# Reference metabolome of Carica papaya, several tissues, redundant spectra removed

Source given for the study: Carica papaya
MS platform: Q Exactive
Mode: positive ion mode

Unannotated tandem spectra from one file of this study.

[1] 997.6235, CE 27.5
mass_to_charge = { 86.0969,124.9998,184.0731,520.3391 };
relInt = { 0.258,0.166,1.000,0.275 };

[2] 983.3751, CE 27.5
mass_to_charge = { 138.0911,172.0390,204.0652,297.1229,398.1491,399.1569,458.1703,490.1963,583.2541,615.2801 };
relInt = { 0.327,0.095,0.174,0.125,0.257,0.515,0.713,1.000,0.440,0.159 };

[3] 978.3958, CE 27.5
mass_to_charge = { 122.0966,127.0992,220.1693,238.1798,256.1904,287.0545,366.2271,384.2374,832.3378,978.3953 };
relInt = { 0.052,0.077,0.330,0.354,0.128,0.206,0.215,1.000,0.057,0.173 };

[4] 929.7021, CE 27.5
mass_to_charge = { 220.1692,222.1848,238.1796,240.1952,453.3428,477.3676,478.3711 };
relInt = { 0.181,0.074,0.430,0.326,0.040,1.000,0.034 };

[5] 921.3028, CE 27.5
mass_to_charge = { 138.0548,272.1150,285.1229,311.1020,337.0812,355.0918,383.0868,401.0974,641.2233,673.2492 };
relInt = { 0.086,0.085,0.116,0.118,0.399,0.634,0.490,0.110,0.499,1.000 };

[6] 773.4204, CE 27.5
mass_to_charge = { 69.0706,70.0658,81.0705,96.0811,108.0811,220.1694,238.1798,240.1956,475.3524,773.4213 };
relInt = { 0.036,0.049,0.051,0.044,0.049,0.286,0.593,0.135,1.000,0.083 };

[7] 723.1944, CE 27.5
mass_to_charge = { 381.0789 };
relInt = { 1.000 };

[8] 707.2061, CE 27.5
mass_to_charge = { 143.0188,161.0294,173.0294,185.0289,197.0293,245.0504,263.0609,305.0712,365.0987,425.1136 };
relInt = { 0.139,0.200,0.193,0.325,0.130,1.000,0.146,0.134,0.704,0.463 };

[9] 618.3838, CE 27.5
mass_to_charge = { 69.0342,86.0606,87.0446,104.0710 };
relInt = { 0.064,0.185,0.526,1.000 };

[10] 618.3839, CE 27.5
mass_to_charge = { 69.0342,86.0606,87.0446,104.0709 };
relInt = { 0.062,0.182,0.553,1.000 };

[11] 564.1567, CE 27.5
mass_to_charge = { 136.0615,268.1035 };
relInt = { 1.000,0.330 };

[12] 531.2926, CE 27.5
mass_to_charge = { 57.0706,71.0860,81.0704,85.1017,87.0444,89.0603,133.0860,256.2632,257.2671,531.2919 };
relInt = { 0.042,0.030,0.032,0.024,0.027,0.038,0.025,0.037,0.045,1.000 };

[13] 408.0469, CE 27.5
mass_to_charge = { 119.0191,177.0094,219.0198,225.0079,243.0195,261.0303,262.0316,284.0466,385.0311,403.0419 };
relInt = { 0.063,0.115,0.236,0.031,0.071,1.000,0.083,0.034,0.193,0.243 };

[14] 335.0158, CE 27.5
mass_to_charge = { 53.9993,96.9121,123.0552,234.7480 };
relInt = { 0.487,0.499,1.000,0.664 };

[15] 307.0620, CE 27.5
mass_to_charge = { 119.0191,177.0093,219.0198,243.0196,261.0303,262.0316,284.0461 };
relInt = { 0.049,0.102,0.170,0.064,1.000,0.072,0.063 };

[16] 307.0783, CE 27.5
mass_to_charge = { 70.0657,70.8896,72.9870,76.0221,84.0588,85.0287,86.8731,90.9625,119.0190,307.0782 };
relInt = { 0.026,0.048,0.014,0.022,0.014,0.014,0.013,0.013,0.021,1.000 };

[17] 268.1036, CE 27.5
mass_to_charge = { 136.0617,268.1037 };
relInt = { 1.000,0.073 };

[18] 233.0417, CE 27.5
mass_to_charge = { 65.9635,72.0815,86.0968,143.0193,161.0290,233.0417 };
relInt = { 0.119,0.422,0.454,0.190,0.187,1.000 };

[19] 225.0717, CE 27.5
mass_to_charge = { 101.0086,119.0191,137.0294,142.0348,160.0455,161.0293,177.0095,179.0399,200.0011,211.0087 };
relInt = { 0.189,1.000,0.349,0.620,0.191,0.158,0.136,0.353,0.152,0.131 };

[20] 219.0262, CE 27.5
mass_to_charge = { 71.0236,84.0813,155.1522,219.0267 };
relInt = { 0.995,0.314,0.251,1.000 };

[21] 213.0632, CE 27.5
mass_to_charge = { 52.3957,69.8796,69.8836,89.7147,176.4704,194.2765,213.0632 };
relInt = { 0.118,0.245,0.383,0.106,0.114,0.091,1.000 };

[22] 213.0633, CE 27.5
mass_to_charge = { 70.1251,71.7826,98.2080,112.1514,184.6941,213.0628 };
relInt = { 0.630,0.147,0.201,0.135,0.149,1.000 };

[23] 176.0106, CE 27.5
mass_to_charge = { 132.0210,176.0108 };
relInt = { 1.000,0.325 };

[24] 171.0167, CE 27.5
mass_to_charge = { 55.5812,56.2812,64.3794,71.4211,119.6638,134.3975 };
relInt = { 0.399,0.457,0.433,1.000,0.460,0.452 };

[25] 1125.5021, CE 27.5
mass_to_charge = { 441.1924,453.1522,467.1712,481.1470,495.1638,496.1695,555.2236,583.2182,642.2311,643.2379 };
relInt = { 0.222,0.098,0.157,0.100,0.098,0.162,0.205,0.608,0.127,1.000 };

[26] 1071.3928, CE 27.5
mass_to_charge = { 85.0274,138.0892,432.1915,460.1863,480.2125,492.2120,585.2698,617.2961,629.2596,661.2860 };
relInt = { 0.164,0.316,0.507,0.142,0.201,0.134,0.131,0.159,1.000,0.814 };

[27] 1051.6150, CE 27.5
mass_to_charge = { 537.3024,538.3044 };
relInt = { 1.000,0.034 };

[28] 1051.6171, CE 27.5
mass_to_charge = { 537.3028,538.3062 };
relInt = { 1.000,0.052 };

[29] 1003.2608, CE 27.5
mass_to_charge = { 163.0387,173.0294,185.0293,221.0293,245.0505,263.0398,281.0502,499.0927,545.1346,661.1451 };
relInt = { 0.522,0.518,0.250,0.447,0.437,0.260,0.746,0.277,0.250,1.000 };
